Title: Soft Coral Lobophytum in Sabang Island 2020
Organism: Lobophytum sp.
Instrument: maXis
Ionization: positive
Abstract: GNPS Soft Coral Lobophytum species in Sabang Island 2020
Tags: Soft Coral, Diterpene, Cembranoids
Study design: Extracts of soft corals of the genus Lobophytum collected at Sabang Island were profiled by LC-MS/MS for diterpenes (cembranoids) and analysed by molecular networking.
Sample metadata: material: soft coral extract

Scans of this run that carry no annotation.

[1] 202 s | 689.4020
(297.135,0.061);(343.213,0.088);(355.179,0.281);(356.181,0.068);(357.158,0.229);
(357.194,1.000);(358.196,0.186);(359.208,0.093);(371.177,0.085);(373.193,0.102)

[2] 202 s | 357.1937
(119.056,0.084);(155.060,0.099);(159.093,0.081);(171.093,0.078);(183.097,0.056);
(197.111,0.065);(297.134,0.139);(298.138,0.061);(355.179,0.403);(357.193,1.000)

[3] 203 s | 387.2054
(105.039,0.088);(107.060,0.057);(157.077,0.084);(159.095,0.051);(180.074,0.052);
(221.113,0.053);(225.111,0.055);(299.111,0.144);(385.190,0.382);(387.207,1.000)

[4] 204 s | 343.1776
(105.040,0.024);(133.073,0.023);(135.052,0.026);(149.068,0.026);(159.095,0.025);
(173.076,0.032);(187.096,0.020);(197.111,0.022);(341.198,0.108);(343.178,1.000)

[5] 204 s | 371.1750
(105.039,0.089);(109.072,0.096);(247.917,0.178);(270.963,0.077);(339.148,0.077);
(353.165,0.170);(355.174,0.077);(355.942,0.100);(369.155,0.161);(371.173,1.000)

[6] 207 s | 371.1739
(100.940,0.136);(107.054,0.081);(135.092,0.090);(147.089,0.138);(161.074,0.112);
(247.917,0.136);(270.956,0.087);(271.914,0.096);(369.194,0.100);(371.173,1.000)

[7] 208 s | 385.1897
(119.056,0.083);(121.074,0.106);(136.056,0.077);(145.078,0.082);(157.074,0.087);
(229.069,0.077);(325.213,0.103);(355.174,0.139);(383.175,0.101);(385.189,1.000)

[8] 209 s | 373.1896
(100.940,0.115);(159.092,0.120);(161.038,0.159);(243.919,0.178);(247.912,0.114);
(315.173,0.123);(355.945,0.117);(357.191,0.255);(371.173,0.815);(373.189,1.000)

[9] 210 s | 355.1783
(91.021,0.025);(105.039,0.027);(107.055,0.030);(145.075,0.028);(159.096,0.030);
(169.078,0.024);(325.167,0.033);(339.182,0.038);(353.164,0.036);(355.178,1.000)

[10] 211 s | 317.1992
(93.037,0.601);(105.039,1.000);(107.055,0.756);(119.056,0.901);(131.057,0.721);
(133.074,0.784);(145.076,0.861);(157.077,0.625);(159.092,0.721);(171.094,0.609)

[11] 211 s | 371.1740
(100.938,0.115);(105.039,0.126);(157.077,0.107);(161.110,0.154);(171.094,0.174);
(184.098,0.109);(313.131,0.108);(355.174,0.327);(369.185,0.142);(371.175,1.000)

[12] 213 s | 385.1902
(121.073,0.063);(169.075,0.048);(199.124,0.049);(325.202,0.045);(353.156,0.081);
(357.193,0.083);(367.185,0.058);(368.189,0.048);(383.179,0.078);(385.189,1.000)

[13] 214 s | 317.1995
(105.039,0.861);(107.055,1.000);(121.072,0.724);(131.058,0.889);(133.073,0.824);
(143.059,0.712);(145.076,0.962);(157.076,0.678);(159.093,0.654);(165.067,0.868)

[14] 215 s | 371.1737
(131.057,0.137);(161.072,0.134);(241.105,0.201);(247.914,0.124);(297.975,0.141);
(327.148,0.409);(341.156,0.111);(355.180,0.202);(369.193,0.150);(371.175,1.000)

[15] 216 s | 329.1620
(91.021,0.095);(105.040,0.102);(119.056,0.110);(131.060,0.095);(145.074,0.091);
(155.058,0.099);(159.094,0.114);(185.112,0.099);(313.169,0.090);(329.160,1.000)

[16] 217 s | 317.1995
(105.040,0.803);(107.055,0.728);(119.057,1.000);(121.073,0.660);(131.059,0.807);
(133.075,0.997);(145.075,0.706);(157.077,0.842);(161.072,0.671);(171.095,0.722)

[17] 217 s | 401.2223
(115.929,0.061);(151.051,0.042);(188.897,0.042);(339.187,0.087);(341.196,0.107);
(343.215,0.061);(371.165,0.045);(383.212,0.050);(399.207,0.150);(401.222,1.000)

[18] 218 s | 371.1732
(100.941,0.141);(173.073,0.142);(174.075,0.108);(175.088,0.157);(229.905,0.122);
(329.160,0.136);(355.179,0.262);(369.158,0.164);(369.200,0.268);(371.171,1.000)

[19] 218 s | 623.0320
(393.963,0.182);(413.970,0.123);(415.967,0.130);(455.983,0.148);(475.990,0.181);
(477.986,0.311);(540.004,0.829);(541.006,0.092);(558.014,0.262);(623.032,1.000)

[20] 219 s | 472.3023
(152.043,0.049);(249.203,0.100);(251.185,0.026);(337.261,0.108);(392.305,0.102);
(408.301,0.997);(409.306,0.294);(410.311,0.036);(457.281,0.040);(472.302,1.000)

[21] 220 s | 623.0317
(331.944,0.120);(393.963,0.212);(413.970,0.125);(415.966,0.130);(455.982,0.183);
(475.991,0.185);(477.985,0.357);(540.003,0.863);(558.015,0.293);(623.032,1.000)

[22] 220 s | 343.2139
(93.037,0.111);(133.072,0.108);(143.059,0.117);(157.078,0.245);(159.095,0.162);
(183.151,0.118);(240.215,0.570);(341.157,0.090);(341.197,0.530);(343.214,1.000)

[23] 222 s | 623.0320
(393.963,0.171);(413.970,0.116);(415.965,0.117);(455.982,0.169);(475.989,0.201);
(477.986,0.333);(540.004,0.884);(541.006,0.102);(558.014,0.329);(623.032,1.000)

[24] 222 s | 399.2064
(115.931,0.055);(119.056,0.061);(130.974,0.044);(145.078,0.059);(337.166,0.229);
(338.167,0.065);(339.181,0.235);(383.206,0.110);(397.189,0.539);(399.206,1.000)

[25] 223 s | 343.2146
(107.054,0.137);(119.056,0.117);(145.076,0.115);(155.062,0.102);(159.091,0.117);
(171.095,0.113);(203.007,0.079);(240.216,0.084);(341.200,0.320);(343.212,1.000)

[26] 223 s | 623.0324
(393.963,0.162);(413.971,0.109);(415.966,0.111);(455.982,0.161);(475.990,0.193);
(477.985,0.312);(540.005,0.850);(541.008,0.097);(558.016,0.262);(623.032,1.000)

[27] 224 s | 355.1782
(119.059,0.045);(131.059,0.036);(133.073,0.050);(145.078,0.043);(159.092,0.035);
(161.068,0.036);(169.079,0.048);(173.110,0.043);(177.068,0.046);(355.179,1.000)

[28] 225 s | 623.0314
(393.963,0.172);(413.970,0.121);(415.966,0.134);(455.982,0.157);(475.990,0.176);
(477.985,0.332);(540.004,0.874);(541.006,0.101);(558.015,0.284);(623.032,1.000)

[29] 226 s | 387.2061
(124.993,0.249);(188.023,0.364);(227.086,0.157);(255.084,0.156);(285.170,0.425);
(286.172,0.110);(325.128,0.251);(326.135,0.116);(385.191,0.333);(387.205,1.000)

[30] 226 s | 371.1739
(188.024,0.107);(227.088,0.036);(311.150,0.090);(313.128,0.037);(325.130,1.000);
(326.132,0.162);(339.147,0.251);(340.151,0.035);(353.160,0.031);(371.173,0.043)

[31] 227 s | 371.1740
(188.023,0.091);(227.086,0.028);(311.149,0.083);(313.130,0.033);(325.130,1.000);
(326.134,0.159);(339.146,0.245);(340.149,0.045);(353.165,0.037);(371.175,0.063)

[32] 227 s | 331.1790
(105.040,0.590);(107.055,0.597);(131.059,0.653);(133.074,0.571);(145.077,0.710);
(157.078,0.739);(173.073,0.626);(177.068,1.000);(209.112,0.780);(213.108,0.835)

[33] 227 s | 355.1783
(131.057,0.301);(145.075,0.388);(151.049,0.272);(155.060,0.377);(157.079,0.279);
(159.092,0.281);(195.095,0.352);(197.111,0.323);(209.112,0.416);(355.177,1.000)

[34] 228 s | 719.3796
(325.130,0.600);(341.197,0.363);(355.179,0.347);(369.195,0.523);(371.175,1.000);
(372.177,0.259);(373.190,0.361);(387.206,0.386);(399.206,0.664);(400.208,0.363)

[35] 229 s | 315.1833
(105.039,0.690);(107.055,0.439);(131.059,0.589);(133.075,0.519);(143.059,0.468);
(145.075,1.000);(147.091,0.570);(157.076,0.542);(159.093,0.616);(171.094,0.580)

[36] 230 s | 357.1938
(105.038,0.059);(121.072,0.063);(145.075,0.059);(155.061,0.093);(157.078,0.056);
(159.092,0.066);(169.079,0.054);(197.111,0.212);(355.177,0.086);(357.193,1.000)

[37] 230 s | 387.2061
(124.994,0.122);(133.075,0.083);(188.023,0.059);(227.086,0.060);(285.168,0.228);
(325.130,0.067);(353.157,0.050);(369.197,0.061);(385.189,0.164);(387.206,1.000)

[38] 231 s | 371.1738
(131.057,0.028);(188.022,0.118);(227.087,0.042);(255.085,0.023);(311.150,0.089);
(325.130,1.000);(326.133,0.144);(339.146,0.198);(353.163,0.055);(371.174,0.085)

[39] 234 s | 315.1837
(105.040,0.839);(107.055,0.748);(119.057,0.827);(131.058,0.894);(133.074,0.738);
(143.061,1.000);(145.075,0.609);(147.055,0.596);(157.076,0.721);(159.094,0.719)

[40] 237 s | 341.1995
(84.047,0.053);(105.039,0.064);(129.042,0.049);(130.058,0.110);(155.015,0.070);
(157.075,0.064);(159.096,0.073);(171.096,0.051);(339.182,0.315);(341.199,1.000)

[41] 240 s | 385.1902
(161.070,0.089);(197.115,0.074);(219.082,0.118);(285.159,0.075);(325.171,0.110);
(353.162,0.214);(354.163,0.095);(367.179,0.141);(369.195,0.115);(385.190,1.000)

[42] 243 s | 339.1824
(93.037,0.044);(95.054,0.061);(107.054,0.052);(133.075,0.081);(135.088,0.040);
(145.076,0.073);(157.077,0.044);(159.090,0.046);(201.147,0.038);(339.183,1.000)

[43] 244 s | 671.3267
(339.182,0.403);(340.191,0.075);(353.163,0.131);(355.178,1.000);(356.183,0.197);
(357.194,0.255);(359.208,0.061);(509.268,0.112);(510.277,0.052);(671.326,0.615)

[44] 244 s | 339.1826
(93.037,0.083);(105.041,0.045);(133.073,0.065);(135.052,0.039);(143.059,0.047);
(149.110,0.041);(159.097,0.040);(161.110,0.069);(171.095,0.042);(339.181,1.000)

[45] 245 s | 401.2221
(321.171,0.019);(339.183,0.066);(340.184,0.030);(353.198,0.024);(371.210,0.188);
(372.214,0.056);(398.233,0.070);(399.208,0.109);(399.235,0.122);(401.223,1.000)

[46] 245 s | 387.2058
(124.993,0.064);(131.059,0.060);(159.092,0.053);(163.050,0.052);(171.095,0.054);
(285.167,0.314);(286.174,0.118);(353.163,0.085);(385.191,1.000);(387.206,0.656)

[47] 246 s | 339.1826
(95.052,0.022);(105.041,0.039);(131.061,0.025);(133.075,0.023);(143.061,0.027);
(157.073,0.021);(169.076,0.025);(173.071,0.023);(197.112,0.032);(339.183,1.000)

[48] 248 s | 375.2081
(111.051,0.441);(121.072,1.000);(133.074,0.454);(143.059,0.471);(145.076,0.453);
(159.093,0.514);(161.073,0.471);(185.110,0.614);(213.108,0.688);(297.171,0.883)

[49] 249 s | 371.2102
(93.038,0.043);(121.074,0.063);(149.068,0.038);(159.093,0.066);(195.102,0.040);
(225.189,0.060);(247.915,0.043);(355.942,0.043);(369.196,0.101);(371.210,1.000)

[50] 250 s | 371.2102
(143.062,0.094);(145.077,0.058);(159.095,0.061);(169.077,0.077);(270.960,0.057);
(313.935,0.057);(329.948,0.059);(331.176,0.063);(369.197,0.099);(371.210,1.000)

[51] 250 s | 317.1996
(105.039,1.000);(107.054,0.662);(119.058,0.847);(131.059,0.611);(133.074,0.656);
(143.059,0.615);(145.075,0.944);(157.078,0.617);(159.093,0.606);(169.078,0.562)

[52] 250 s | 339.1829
(85.030,0.050);(105.039,0.050);(133.073,0.077);(143.059,0.049);(145.077,0.104);
(149.069,0.104);(167.061,0.052);(169.083,0.043);(187.092,0.062);(339.182,1.000)

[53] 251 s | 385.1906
(107.057,0.038);(131.058,0.037);(143.095,0.040);(311.150,0.061);(325.166,0.041);
(339.182,0.116);(341.196,0.038);(353.166,0.067);(367.181,0.051);(385.190,1.000)

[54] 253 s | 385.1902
(91.022,0.086);(119.055,0.077);(145.077,0.156);(156.011,0.084);(159.095,0.103);
(295.066,0.154);(327.148,0.082);(353.164,0.118);(383.204,0.096);(385.189,1.000)

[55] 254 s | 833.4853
(339.183,0.158);(357.147,0.127);(485.280,0.289);(486.289,0.118);(499.264,0.132);
(500.269,0.119);(517.275,0.277);(631.325,0.252);(815.483,0.115);(833.486,1.000)

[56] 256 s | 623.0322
(393.962,0.174);(413.970,0.106);(415.966,0.103);(455.982,0.134);(475.988,0.155);
(477.985,0.294);(540.003,0.796);(541.006,0.080);(558.016,0.252);(623.032,1.000)

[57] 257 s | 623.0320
(331.943,0.097);(393.963,0.166);(413.970,0.107);(415.965,0.109);(455.983,0.165);
(475.988,0.171);(477.985,0.322);(540.003,0.860);(558.014,0.263);(623.032,1.000)

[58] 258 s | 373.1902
(131.057,0.135);(145.075,0.239);(159.096,0.137);(163.052,0.188);(169.077,0.228);
(213.109,0.237);(353.196,0.211);(355.177,0.149);(371.209,1.000);(373.188,0.402)

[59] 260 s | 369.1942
(93.036,0.075);(133.074,0.080);(137.033,0.066);(139.050,0.090);(147.090,0.066);
(151.087,0.137);(161.069,0.075);(179.085,0.143);(353.200,0.244);(369.196,1.000)

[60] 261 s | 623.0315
(331.943,0.101);(393.963,0.154);(413.970,0.108);(415.965,0.107);(455.982,0.147);
(475.989,0.148);(477.984,0.299);(540.004,0.827);(558.014,0.244);(623.032,1.000)

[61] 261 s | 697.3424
(276.116,0.021);(339.183,0.009);(357.148,0.048);(357.650,0.024);(383.175,0.018);
(385.190,0.007);(385.226,0.008);(535.286,0.118);(536.290,0.028);(697.342,1.000)

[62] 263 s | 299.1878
(131.058,0.717);(133.074,0.780);(143.059,0.783);(145.075,0.758);(155.061,0.769);
(157.076,1.000);(169.078,0.707);(183.095,0.889);(197.111,0.959);(299.188,0.803)

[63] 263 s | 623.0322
(331.942,0.090);(393.963,0.153);(413.970,0.099);(415.966,0.122);(455.981,0.161);
(475.989,0.161);(477.985,0.313);(540.004,0.771);(558.015,0.264);(623.031,1.000)

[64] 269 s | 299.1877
(143.060,0.817);(145.075,1.000);(147.090,0.817);(157.077,0.999);(159.092,0.798);
(169.077,0.903);(183.095,0.822);(197.112,0.750);(253.179,0.801);(299.186,0.901)

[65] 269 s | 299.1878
(105.038,0.712);(119.057,0.769);(145.075,0.744);(157.076,0.948);(159.093,1.000);
(169.078,0.733);(183.095,0.899);(253.179,0.950);(281.176,0.813);(299.188,0.908)

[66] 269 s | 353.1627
(95.053,0.035);(105.039,0.026);(133.072,0.035);(143.059,0.033);(147.092,0.031);
(159.012,0.027);(209.111,0.023);(311.156,0.025);(329.166,0.037);(353.163,1.000)

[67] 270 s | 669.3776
(339.182,0.043);(353.163,1.000);(354.166,0.228);(355.177,0.206);(356.181,0.042);
(357.195,0.022)

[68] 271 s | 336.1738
(93.039,0.583);(105.039,0.567);(119.057,0.524);(133.073,0.616);(145.076,0.894);
(147.092,1.000);(157.077,0.534);(161.072,0.559);(183.094,0.521);(329.167,0.767)

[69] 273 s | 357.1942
(105.040,0.270);(131.059,0.294);(133.073,0.202);(143.060,0.221);(145.075,0.262);
(159.095,0.303);(195.096,0.221);(269.174,0.212);(355.177,1.000);(357.192,0.516)

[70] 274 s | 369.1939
(105.039,0.028);(131.058,0.017);(133.074,0.013);(145.078,0.013);(177.067,0.013);
(215.041,0.013);(247.917,0.019);(341.163,0.014);(367.182,0.014);(369.194,1.000)

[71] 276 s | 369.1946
(105.040,0.042);(119.058,0.037);(131.058,0.035);(155.061,0.054);(157.075,0.041);
(159.096,0.037);(161.072,0.052);(171.093,0.036);(327.151,0.038);(369.194,1.000)

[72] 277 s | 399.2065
(157.077,0.037);(329.168,0.040);(339.181,0.481);(340.186,0.136);(341.200,0.068);
(355.148,0.052);(373.156,0.047);(391.172,0.035);(397.191,0.043);(399.206,1.000)

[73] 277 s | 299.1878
(105.039,0.907);(107.055,0.743);(119.057,0.975);(131.059,0.802);(133.074,0.648);
(143.059,0.744);(145.075,1.000);(147.092,0.961);(157.077,0.822);(159.093,0.888)

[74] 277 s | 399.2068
(119.057,0.042);(131.059,0.058);(143.062,0.033);(311.160,0.037);(337.167,0.035);
(339.184,0.465);(340.187,0.067);(341.196,0.149);(355.148,0.054);(399.207,1.000)

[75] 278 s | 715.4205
(337.094,0.466);(339.183,0.497);(341.198,0.652);(355.178,0.808);(356.178,0.188);
(381.193,0.186);(385.192,0.299);(397.191,0.351);(399.207,1.000);(544.366,0.201)

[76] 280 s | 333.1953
(137.070,0.117);(149.071,0.127);(165.068,1.000);(166.071,0.100);(177.069,0.117);
(189.070,0.126);(191.086,0.076);(203.087,0.323);(205.101,0.069);(283.156,0.066)

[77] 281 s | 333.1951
(107.055,0.087);(109.071,0.113);(137.069,0.128);(149.071,0.170);(165.068,1.000);
(166.072,0.102);(175.089,0.076);(177.069,0.107);(189.070,0.126);(203.087,0.314)

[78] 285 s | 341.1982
(95.054,0.026);(105.039,0.038);(119.056,0.023);(133.073,0.036);(135.053,0.030);
(145.075,0.035);(147.093,0.028);(267.193,0.021);(339.183,0.227);(341.198,1.000)

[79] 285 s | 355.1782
(93.037,0.062);(107.055,0.056);(119.057,0.092);(125.066,0.053);(133.074,0.064);
(145.075,0.085);(182.091,0.054);(331.184,0.060);(353.162,0.090);(355.177,1.000)

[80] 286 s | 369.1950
(93.038,0.043);(137.067,0.034);(199.045,0.027);(247.915,0.037);(313.130,0.037);
(331.146,0.029);(341.160,0.049);(357.159,0.029);(367.174,0.029);(369.195,1.000)

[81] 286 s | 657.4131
(339.183,0.672);(340.186,0.161);(341.198,1.000);(342.201,0.224);(343.212,0.069);
(357.194,0.109);(358.197,0.027)

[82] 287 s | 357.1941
(145.076,0.409);(155.061,0.229);(159.093,0.229);(169.078,0.243);(183.093,0.186);
(197.111,0.599);(215.125,0.252);(301.204,0.197);(355.178,1.000);(357.195,0.276)

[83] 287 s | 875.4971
(339.184,0.123);(541.274,0.106);(542.281,0.091);(559.286,0.157);(560.288,0.055);
(631.326,0.185);(632.331,0.074);(699.386,0.141);(700.389,0.075);(875.496,1.000)

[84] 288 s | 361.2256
(105.040,0.033);(121.072,0.051);(155.061,0.049);(157.079,0.028);(159.094,0.024);
(197.113,0.061);(301.201,0.563);(302.204,0.102);(359.210,0.023);(361.225,1.000)

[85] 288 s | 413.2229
(119.057,0.039);(145.077,0.032);(157.075,0.031);(197.113,0.038);(321.172,0.044);
(353.165,0.108);(353.197,0.102);(354.169,0.031);(381.197,0.066);(413.223,1.000)

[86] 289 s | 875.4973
(339.183,0.154);(503.235,0.061);(541.275,0.092);(542.283,0.081);(559.286,0.177);
(560.289,0.066);(631.325,0.188);(699.387,0.150);(700.391,0.067);(875.497,1.000)

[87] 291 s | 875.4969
(339.183,0.110);(383.174,0.063);(527.295,0.270);(528.298,0.088);(541.275,0.110);
(542.280,0.094);(559.286,0.161);(699.389,0.249);(700.393,0.124);(875.497,1.000)

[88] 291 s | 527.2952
(467.272,0.332);(468.276,0.103);(469.277,0.015);(527.295,1.000)

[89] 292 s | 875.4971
(339.182,0.131);(527.295,0.101);(541.275,0.115);(542.282,0.083);(559.285,0.149);
(631.324,0.104);(699.389,0.286);(700.391,0.140);(857.487,0.074);(875.496,1.000)

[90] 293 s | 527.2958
(467.273,0.337);(468.276,0.107);(469.280,0.022);(525.281,0.014);(527.295,1.000)

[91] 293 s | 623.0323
(393.963,0.155);(413.971,0.111);(415.966,0.105);(455.982,0.159);(475.990,0.165);
(477.985,0.333);(540.004,0.857);(541.007,0.094);(558.015,0.277);(623.031,1.000)

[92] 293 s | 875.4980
(339.183,0.146);(541.275,0.109);(542.282,0.073);(559.287,0.154);(631.328,0.109);
(699.387,0.192);(700.393,0.108);(857.486,0.083);(858.490,0.053);(875.497,1.000)

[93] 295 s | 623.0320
(331.943,0.120);(393.963,0.220);(413.969,0.131);(415.966,0.126);(455.983,0.200);
(475.989,0.202);(477.985,0.386);(540.004,0.928);(558.015,0.307);(623.032,1.000)

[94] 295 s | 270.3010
(102.097,0.019);(105.037,0.020);(157.077,0.018);(171.094,0.020);(184.184,0.037);
(185.107,0.013);(186.200,0.322);(187.204,0.029);(213.145,0.016);(270.301,1.000)

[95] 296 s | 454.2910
(121.034,0.033);(152.043,0.057);(290.245,0.040);(319.249,0.090);(374.294,0.097);
(390.290,1.000);(391.294,0.287);(392.301,0.044);(439.268,0.038);(454.291,0.644)

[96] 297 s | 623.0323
(393.963,0.149);(413.971,0.093);(415.966,0.098);(455.983,0.165);(475.989,0.155);
(477.985,0.280);(540.004,0.756);(541.008,0.091);(558.015,0.245);(623.032,1.000)

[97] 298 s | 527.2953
(467.272,0.276);(468.276,0.081);(469.278,0.014);(527.295,1.000)

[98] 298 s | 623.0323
(393.964,0.157);(413.970,0.112);(415.967,0.101);(455.981,0.157);(475.988,0.149);
(477.984,0.310);(540.004,0.800);(541.008,0.097);(558.015,0.274);(623.032,1.000)

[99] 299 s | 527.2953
(467.272,0.312);(468.276,0.095);(469.279,0.015);(527.295,1.000)

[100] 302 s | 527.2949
(327.219,0.024);(328.225,0.006);(343.179,0.007);(361.199,0.008);(467.271,0.297);
(468.275,0.092);(469.275,0.015);(525.278,0.026);(527.295,1.000)
